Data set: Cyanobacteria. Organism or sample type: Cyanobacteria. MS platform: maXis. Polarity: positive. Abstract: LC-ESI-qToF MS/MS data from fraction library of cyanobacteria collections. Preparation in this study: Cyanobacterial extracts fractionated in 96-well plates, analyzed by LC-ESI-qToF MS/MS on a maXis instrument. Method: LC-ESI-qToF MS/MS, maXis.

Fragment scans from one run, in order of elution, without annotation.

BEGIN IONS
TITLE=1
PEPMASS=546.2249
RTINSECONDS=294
200.046 5
206.975 6
214.992 4
219.032 4
284.951 5
295.169 4
303.160 4
344.241 6
352.179 5
375.200 4
406.221 4
424.473 6
434.171 4
455.158 4
457.258 5
462.254 5
475.730 4
478.233 100
479.234 19
479.287 4
480.231 28
481.227 11
497.230 4
498.198 8
499.193 4
500.211 4
526.390 4
532.673 5
END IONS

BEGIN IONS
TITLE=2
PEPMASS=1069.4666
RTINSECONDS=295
249.007 4
280.088 4
440.172 4
445.089 5
471.218 4
478.232 100
478.899 4
479.238 17
480.229 23
481.229 5
482.235 8
494.222 4
495.194 4
496.200 5
535.183 4
562.177 11
568.200 4
598.195 4
609.196 8
610.190 7
611.190 7
612.170 4
614.823 4
616.245 3
618.187 3
794.280 4
935.473 4
1024.449 3
END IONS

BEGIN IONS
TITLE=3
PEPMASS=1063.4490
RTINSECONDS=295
214.232 7
370.137 7
414.229 7
440.158 8
455.235 8
469.216 8
477.250 7
478.231 100
478.720 7
479.235 18
480.228 34
481.233 25
494.193 11
495.227 7
505.175 7
519.179 8
534.191 7
557.161 9
562.184 26
563.183 10
564.184 12
565.184 12
567.177 8
608.193 75
609.194 11
609.943 8
610.187 19
769.000 8
END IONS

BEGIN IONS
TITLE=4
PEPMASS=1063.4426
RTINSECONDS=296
280.198 8
431.219 8
432.199 20
434.204 9
440.233 8
476.190 7
477.702 8
478.089 7
478.233 100
479.240 37
480.227 31
481.234 16
482.265 9
494.198 13
495.214 9
496.212 7
516.177 14
517.190 8
562.188 37
563.188 20
564.182 16
565.187 10
566.192 8
595.211 8
608.192 53
609.194 32
610.189 19
611.188 15
END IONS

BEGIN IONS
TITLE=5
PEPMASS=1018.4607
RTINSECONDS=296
282.026 8
294.175 7
386.176 6
417.154 9
438.162 10
439.236 7
462.143 8
478.232 100
479.237 28
480.226 38
481.231 14
482.246 7
491.011 7
494.205 16
496.190 10
500.210 7
510.177 8
511.178 7
556.165 8
557.187 23
558.183 7
559.183 17
560.188 18
561.179 13
562.166 7
563.208 18
564.314 12
568.225 14
END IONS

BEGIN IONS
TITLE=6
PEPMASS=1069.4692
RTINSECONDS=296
274.063 4
304.170 4
407.224 4
458.181 4
477.276 3
478.235 100
478.322 4
478.805 4
479.236 34
480.233 41
480.320 5
481.237 9
482.240 5
497.209 3
511.175 4
520.649 5
532.021 4
562.177 4
563.179 6
564.182 5
569.202 4
608.185 15
609.185 6
610.189 21
611.187 6
612.180 4
614.223 4
615.197 4
END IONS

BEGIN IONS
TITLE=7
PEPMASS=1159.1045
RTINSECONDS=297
426.221 3
456.251 9
461.724 3
475.225 100
475.727 52
476.224 97
476.725 27
477.224 16
477.723 8
478.224 6
494.199 4
495.195 4
497.189 3
702.339 4
702.849 23
703.349 29
703.851 22
704.348 27
704.847 19
705.343 9
705.849 3
706.350 4
707.845 3
930.979 6
931.485 5
931.977 4
932.966 3
933.480 3
END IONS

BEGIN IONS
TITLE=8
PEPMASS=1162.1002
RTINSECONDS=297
388.240 4
424.222 7
426.217 8
456.246 11
457.258 5
458.247 7
468.212 4
475.222 100
475.724 56
476.224 98
476.723 48
477.225 35
477.719 16
478.223 11
478.721 5
494.195 10
510.171 4
702.850 18
703.344 34
703.850 41
704.346 29
704.843 29
705.348 8
705.845 5
706.343 8
706.841 5
711.823 4
931.958 6
END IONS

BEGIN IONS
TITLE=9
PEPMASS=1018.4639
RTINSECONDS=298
254.123 7
333.115 8
370.160 8
433.209 9
438.214 11
439.206 8
440.175 8
458.173 9
478.232 100
479.240 29
480.229 24
481.235 16
487.173 9
488.149 7
494.203 8
496.191 8
512.179 7
518.165 9
557.195 23
558.192 14
559.198 35
560.189 24
561.173 9
562.187 13
563.206 28
564.218 10
565.211 14
566.907 8
END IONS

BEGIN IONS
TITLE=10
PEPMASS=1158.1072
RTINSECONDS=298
424.231 10
425.234 7
457.245 7
458.250 7
474.209 7
475.223 97
475.726 80
476.224 100
476.723 65
477.222 31
477.719 14
478.219 18
479.219 7
480.237 9
494.195 10
495.201 9
496.192 8
500.212 9
702.288 8
702.845 45
703.343 29
703.848 48
704.342 39
704.853 26
705.341 19
705.842 15
930.449 12
931.451 9
END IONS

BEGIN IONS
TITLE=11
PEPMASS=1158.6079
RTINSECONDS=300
424.230 7
435.195 7
456.254 11
461.869 7
475.224 100
475.726 67
476.222 64
476.726 44
477.220 31
477.720 14
478.232 12
479.227 8
480.230 10
494.198 9
496.202 9
700.183 7
702.850 14
703.346 27
703.845 31
704.344 30
704.843 26
705.350 10
705.843 8
706.685 9
930.467 7
930.976 10
932.483 11
932.973 10
END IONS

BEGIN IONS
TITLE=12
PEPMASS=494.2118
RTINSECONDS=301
150.055 8
152.075 4
160.040 5
179.035 5
182.016 4
196.055 7
214.070 4
256.082 12
261.024 3
280.161 5
318.899 4
343.845 5
356.103 3
367.149 4
367.214 4
417.353 4
427.183 4
434.245 6
444.195 5
448.184 4
452.449 4
458.441 4
463.226 4
484.497 4
486.737 3
491.209 4
492.250 7
494.207 100
END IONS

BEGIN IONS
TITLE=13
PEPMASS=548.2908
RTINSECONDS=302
124.120 6
294.171 5
321.991 5
415.266 5
418.264 4
430.273 6
440.182 5
442.241 5
462.232 5
475.204 6
475.239 6
476.732 8
478.137 4
478.232 100
479.239 17
480.230 31
481.237 11
482.194 5
482.228 5
483.175 6
494.213 5
501.204 5
510.176 5
548.290 9
END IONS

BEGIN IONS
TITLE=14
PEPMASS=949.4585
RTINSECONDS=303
126.840 6
140.973 6
216.199 6
295.123 5
367.286 8
382.843 6
426.705 5
438.159 5
439.180 5
446.130 6
476.232 5
478.233 38
479.231 8
479.249 9
480.229 7
485.917 8
489.740 6
490.234 8
490.728 5
492.246 16
493.257 16
494.208 100
495.205 18
495.253 9
496.120 8
496.204 41
497.207 6
922.945 6
END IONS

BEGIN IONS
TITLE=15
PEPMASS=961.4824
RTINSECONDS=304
167.104 5
202.020 6
329.102 7
372.156 6
427.227 5
433.228 6
440.242 5
446.199 15
476.206 6
478.231 55
479.238 14
479.699 6
480.223 21
481.236 10
505.223 6
506.228 100
506.411 5
507.230 20
508.232 34
508.352 8
509.237 4
510.166 5
510.230 7
511.286 6
733.364 7
END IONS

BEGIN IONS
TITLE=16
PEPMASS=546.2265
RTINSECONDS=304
168.032 5
240.992 6
251.137 5
268.129 5
296.163 5
327.149 5
352.100 5
363.216 5
364.188 6
404.228 5
410.183 5
420.194 5
444.173 13
456.254 5
467.324 5
475.246 5
478.233 100
479.232 26
480.231 17
481.237 9
482.252 5
482.304 5
493.278 5
494.220 5
499.202 6
502.777 5
543.201 6
543.310 7
END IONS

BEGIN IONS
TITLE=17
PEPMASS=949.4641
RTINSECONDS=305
256.090 8
288.907 7
363.167 8
391.708 8
420.280 8
432.185 6
438.165 6
444.152 6
458.248 6
462.227 5
478.230 30
479.231 7
480.235 18
489.225 12
490.238 6
491.216 7
492.247 23
492.310 8
493.242 6
493.362 6
494.205 100
494.986 6
495.216 19
495.301 6
496.201 50
496.441 6
497.201 7
724.371 6
END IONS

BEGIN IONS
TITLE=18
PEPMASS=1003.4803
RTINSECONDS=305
195.977 3
235.886 4
242.075 4
342.890 3
395.028 4
442.264 3
478.232 100
479.233 24
480.158 4
480.229 27
480.310 3
480.720 3
481.230 12
482.225 7
483.230 3
496.190 5
512.386 4
533.196 3
542.202 7
543.205 4
544.196 3
546.215 10
547.209 3
548.221 5
548.281 6
552.145 3
571.255 3
773.293 3
END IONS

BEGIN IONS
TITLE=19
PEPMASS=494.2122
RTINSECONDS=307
122.061 3
132.047 3
179.067 3
180.073 3
200.065 3
201.167 4
215.030 3
228.103 3
256.078 3
354.105 4
354.982 3
357.156 3
360.904 3
367.783 3
415.157 3
421.045 4
424.252 4
426.706 4
432.203 3
438.173 5
440.170 3
442.195 4
445.190 3
455.328 3
461.681 3
461.711 3
492.247 26
494.207 100
END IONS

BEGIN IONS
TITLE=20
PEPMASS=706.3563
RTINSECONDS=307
200.046 10
218.060 11
220.056 12
294.174 10
374.207 9
388.249 15
410.175 14
424.223 29
425.225 9
426.221 16
432.202 15
438.173 10
456.171 11
456.261 11
457.255 12
458.241 13
475.222 83
475.725 67
476.224 100
476.727 34
477.225 30
477.728 15
478.234 19
478.734 10
483.214 14
494.195 22
703.862 18
704.845 16
END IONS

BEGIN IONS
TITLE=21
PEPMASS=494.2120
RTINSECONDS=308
178.054 6
179.027 6
210.095 7
256.074 6
282.899 5
314.190 5
351.828 5
357.148 5
369.161 6
382.672 5
401.162 11
401.812 4
402.239 5
424.222 4
427.006 6
428.286 5
438.204 5
446.197 5
451.146 5
457.092 5
461.215 6
462.177 5
466.253 7
475.182 5
479.500 6
491.204 5
492.245 8
494.206 100
END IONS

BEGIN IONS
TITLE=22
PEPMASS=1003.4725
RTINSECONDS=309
219.038 6
276.198 7
283.130 9
307.123 6
316.172 7
426.192 8
435.189 9
436.179 6
440.188 9
458.169 8
464.203 6
478.230 100
479.234 59
480.230 47
481.236 28
495.200 7
496.192 6
542.190 15
546.149 12
546.219 11
548.141 8
548.217 7
549.726 8
551.197 6
557.193 9
637.779 9
662.754 7
889.486 8
END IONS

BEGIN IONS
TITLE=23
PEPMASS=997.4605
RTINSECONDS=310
223.135 6
240.036 8
410.172 9
432.197 18
436.187 6
438.172 32
439.175 9
440.160 7
442.247 6
449.056 6
456.178 12
464.168 6
478.234 100
479.235 31
480.231 17
481.236 6
494.194 18
495.203 8
496.198 19
536.314 7
540.202 67
541.156 6
541.208 32
542.133 7
542.201 55
543.203 14
546.219 10
994.994 7
END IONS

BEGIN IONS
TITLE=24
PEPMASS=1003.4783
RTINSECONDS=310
137.053 8
422.151 6
431.516 7
434.203 9
440.169 6
446.168 8
448.525 9
477.501 7
478.231 100
478.294 9
478.350 6
479.240 34
479.329 6
480.228 35
481.241 19
494.181 6
496.208 6
542.200 8
543.315 6
544.190 7
547.204 5
547.239 4
548.225 6
548.262 7
549.152 6
647.413 8
1001.451 6
END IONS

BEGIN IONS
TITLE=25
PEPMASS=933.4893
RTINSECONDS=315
478.234 100
479.237 25
480.231 27
481.232 7
END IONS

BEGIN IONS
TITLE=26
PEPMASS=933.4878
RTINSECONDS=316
478.233 100
479.236 30
480.231 33
481.234 7
END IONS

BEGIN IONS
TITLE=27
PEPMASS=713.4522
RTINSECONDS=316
219.061 7
259.112 8
271.833 6
280.151 6
296.136 8
313.108 7
368.099 8
369.203 7
391.185 8
424.225 7
438.172 7
455.242 7
456.252 9
458.241 6
470.470 9
478.236 14
490.234 8
494.199 6
511.161 7
513.162 6
537.307 7
538.950 6
568.850 6
623.626 6
626.581 7
654.383 6
710.753 7
713.442 100
END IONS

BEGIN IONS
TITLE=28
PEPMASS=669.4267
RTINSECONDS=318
242.283 49
288.151 43
437.256 54
438.176 42
439.694 57
448.176 50
459.191 42
467.708 58
478.229 73
481.257 100
495.142 46
557.315 42
561.197 43
562.471 55
581.776 60
588.799 54
589.654 60
605.586 57
609.347 42
618.518 62
665.451 43
END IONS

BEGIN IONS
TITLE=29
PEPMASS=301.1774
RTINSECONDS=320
139.135 7
159.095 7
162.971 8
168.092 6
169.967 8
181.025 7
197.865 6
206.103 7
210.061 6
215.095 7
223.112 8
232.100 10
239.110 8
245.154 7
247.089 7
248.107 9
249.935 7
250.769 7
256.081 6
257.127 7
259.257 6
260.058 8
287.152 6
291.237 8
292.910 7
295.080 8
299.169 8
301.176 100
END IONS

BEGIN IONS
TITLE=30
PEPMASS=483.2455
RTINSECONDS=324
154.051 2
171.040 2
349.380 2
350.851 2
394.100 3
402.020 2
406.694 2
409.689 2
410.487 2
424.223 4
424.412 3
425.224 2
439.820 3
457.088 2
479.235 3
480.231 100
480.528 2
481.233 69
483.239 3
END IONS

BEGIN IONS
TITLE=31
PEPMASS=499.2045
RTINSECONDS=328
154.046 12
157.104 14
158.985 12
163.116 9
227.080 10
246.805 13
268.087 10
271.988 11
387.875 9
390.038 10
398.342 9
425.905 10
432.237 13
459.461 9
462.230 8
466.203 12
496.205 98
497.202 100
499.199 41
END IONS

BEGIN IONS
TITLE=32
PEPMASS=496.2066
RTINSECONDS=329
152.076 1
154.155 2
171.061 2
178.113 2
220.945 2
226.952 2
289.928 2
290.857 1
303.872 1
351.258 2
370.245 2
386.184 1
399.209 2
406.069 2
417.903 1
436.077 1
442.187 3
446.653 2
466.234 2
490.117 1
493.184 2
493.266 2
493.315 21
493.409 2
494.147 1
494.207 28
494.318 14
496.200 100
END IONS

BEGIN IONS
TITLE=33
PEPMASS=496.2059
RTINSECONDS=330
141.151 2
146.068 2
154.098 2
226.951 2
235.071 2
243.120 2
258.946 2
292.944 2
304.194 2
312.106 2
315.186 2
328.108 2
374.311 2
384.149 2
403.326 2
414.185 2
419.433 2
432.216 2
450.805 2
461.229 2
462.058 2
489.073 2
493.254 3
493.315 10
494.209 20
494.257 2
494.312 5
496.199 100
END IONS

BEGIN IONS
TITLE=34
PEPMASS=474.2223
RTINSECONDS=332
119.050 10
124.076 10
146.060 52
155.026 23
157.022 11
164.060 10
165.010 56
167.007 29
182.040 19
183.021 14
184.060 11
207.172 10
294.181 12
313.982 9
336.169 9
344.192 10
350.899 10
352.215 16
387.169 11
419.257 16
424.181 22
440.216 14
442.189 100
443.192 36
444.185 58
445.201 9
446.174 10
474.215 23
END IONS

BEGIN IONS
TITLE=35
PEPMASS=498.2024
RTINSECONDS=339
495.249 9
496.200 100
498.197 78
END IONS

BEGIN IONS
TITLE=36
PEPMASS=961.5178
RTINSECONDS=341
460.221 2
492.249 100
493.252 27
494.245 38
495.249 11
496.198 24
497.202 5
498.193 6
END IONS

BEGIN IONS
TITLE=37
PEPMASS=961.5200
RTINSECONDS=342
492.249 100
493.252 25
494.246 35
495.249 8
496.199 8
498.194 2
END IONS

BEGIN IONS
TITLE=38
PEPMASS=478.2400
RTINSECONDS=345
125.911 3
155.027 2
165.013 3
166.018 3
167.006 3
184.029 2
185.021 3
226.123 2
236.200 2
239.155 3
244.182 3
274.078 2
279.195 2
280.170 3
375.820 2
388.209 3
407.042 2
425.025 3
426.176 3
428.194 2
444.189 7
444.240 2
446.187 4
447.184 2
474.227 2
475.226 2
476.213 3
478.234 100
END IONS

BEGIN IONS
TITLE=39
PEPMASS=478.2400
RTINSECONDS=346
123.085 36
123.118 30
155.022 59
163.151 34
164.082 31
165.010 34
174.926 33
183.024 30
184.032 34
236.201 63
238.023 33
262.143 30
267.171 31
308.910 32
371.158 43
389.219 30
400.679 34
410.925 39
417.140 32
420.219 32
428.202 35
443.200 36
444.184 100
445.191 40
446.191 41
471.004 42
476.075 31
476.219 46
END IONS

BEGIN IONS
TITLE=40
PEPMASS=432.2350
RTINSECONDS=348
162.060 55
162.999 49
183.221 48
205.163 47
206.928 57
207.172 57
226.950 100
247.805 49
274.909 40
280.883 42
287.171 38
294.932 42
302.893 42
322.915 38
336.891 47
346.354 44
353.917 51
354.074 71
364.154 41
365.883 42
373.163 54
380.199 47
418.719 45
425.255 59
429.381 48
430.305 60
END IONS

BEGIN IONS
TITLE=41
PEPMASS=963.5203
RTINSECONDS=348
146.932 4
218.040 4
269.077 4
301.205 4
336.946 4
389.144 4
405.033 4
460.227 7
462.244 4
472.340 4
492.249 100
493.250 44
494.248 38
495.248 10
496.196 10
496.253 4
498.185 8
499.187 4
500.192 4
544.122 5
627.726 4
696.794 6
723.696 5
729.704 4
747.763 4
757.869 5
772.329 4
829.996 4
END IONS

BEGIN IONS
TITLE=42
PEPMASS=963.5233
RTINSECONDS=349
158.967 6
220.947 6
254.091 8
385.862 5
437.160 6
461.227 5
492.179 6
492.248 100
493.254 27
494.250 32
495.238 15
496.186 12
496.250 13
497.201 5
498.195 8
500.847 5
509.254 5
534.224 5
545.841 6
548.825 5
554.883 6
580.167 5
690.793 5
717.047 5
775.296 6
813.664 5
818.883 5
821.727 5
END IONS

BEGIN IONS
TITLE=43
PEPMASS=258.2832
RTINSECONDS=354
111.116 50
112.119 45
127.050 37
140.919 52
141.051 53
142.076 42
147.113 53
165.173 39
169.088 43
179.000 46
180.179 38
190.172 56
202.988 38
207.178 41
213.015 60
219.208 38
220.935 45
229.961 52
230.936 43
233.110 60
234.107 38
236.880 48
238.122 48
241.144 36
248.890 47
249.151 46
256.262 46
256.300 100
END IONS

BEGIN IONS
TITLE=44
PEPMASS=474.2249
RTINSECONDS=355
135.916 28
144.147 27
146.055 27
165.009 51
167.001 27
182.021 37
189.161 48
195.236 27
202.044 28
202.997 28
236.023 38
252.137 32
334.077 27
370.205 29
370.243 27
389.204 39
390.206 60
422.224 41
422.285 28
439.237 43
440.236 91
441.238 62
442.197 95
442.242 46
443.190 52
444.181 100
445.194 32
472.098 27
END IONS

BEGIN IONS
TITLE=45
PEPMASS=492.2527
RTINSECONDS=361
490.234 100
END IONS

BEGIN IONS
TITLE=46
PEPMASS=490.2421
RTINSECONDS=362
419.176 100
439.225 66
END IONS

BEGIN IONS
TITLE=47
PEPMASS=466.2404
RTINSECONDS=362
93.070 9
116.989 10
120.046 9
125.010 10
150.065 12
157.042 10
164.067 9
166.088 19
177.054 42
178.060 17
181.007 10
197.128 9
212.047 9
213.031 47
230.055 33
270.996 12
309.214 9
351.192 9
393.237 9
400.265 12
403.108 9
419.176 14
435.198 12
436.148 10
436.224 100
437.224 19
438.226 24
464.196 9
END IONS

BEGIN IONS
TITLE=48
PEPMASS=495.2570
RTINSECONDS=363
148.075 3
164.044 6
165.014 5
166.087 3
195.956 4
230.057 3
288.923 6
304.793 3
313.177 4
326.310 3
343.788 4
366.846 3
401.276 3
406.170 3
408.676 3
409.977 4
420.006 4
424.176 3
457.277 4
460.200 4
486.170 3
491.322 3
492.146 4
492.236 100
492.690 3
493.123 5
493.237 67
493.755 3
END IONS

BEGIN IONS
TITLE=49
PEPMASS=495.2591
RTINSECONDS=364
125.015 3
228.092 3
277.918 3
277.962 3
288.926 3
288.977 2
293.204 2
300.810 2
300.920 3
324.224 2
390.998 2
396.851 3
404.190 3
405.035 2
412.154 3
416.895 3
424.175 2
435.196 3
447.495 4
453.378 3
454.225 2
463.766 3
475.513 4
491.233 4
492.233 100
492.406 6
492.794 3
493.235 59
END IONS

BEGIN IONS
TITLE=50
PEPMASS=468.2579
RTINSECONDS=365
143.142 4
149.059 9
150.092 6
163.041 5
177.052 22
180.028 5
184.059 4
194.086 5
200.044 5
212.057 7
213.031 15
214.050 5
215.030 12
230.057 31
231.064 7
232.059 7
326.111 5
371.927 5
388.204 10
407.220 6
420.233 6
436.225 100
437.226 29
438.226 27
439.225 7
440.247 6
466.233 36
466.531 8
END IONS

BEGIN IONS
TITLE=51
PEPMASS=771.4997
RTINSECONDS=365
158.966 14
165.090 14
214.920 16
226.950 29
233.184 17
242.916 16
288.922 12
311.207 12
336.885 13
350.900 12
410.878 13
432.874 17
492.251 100
493.251 42
494.253 57
496.285 13
527.760 15
541.957 12
591.114 13
615.463 12
633.769 14
662.235 15
707.404 13
END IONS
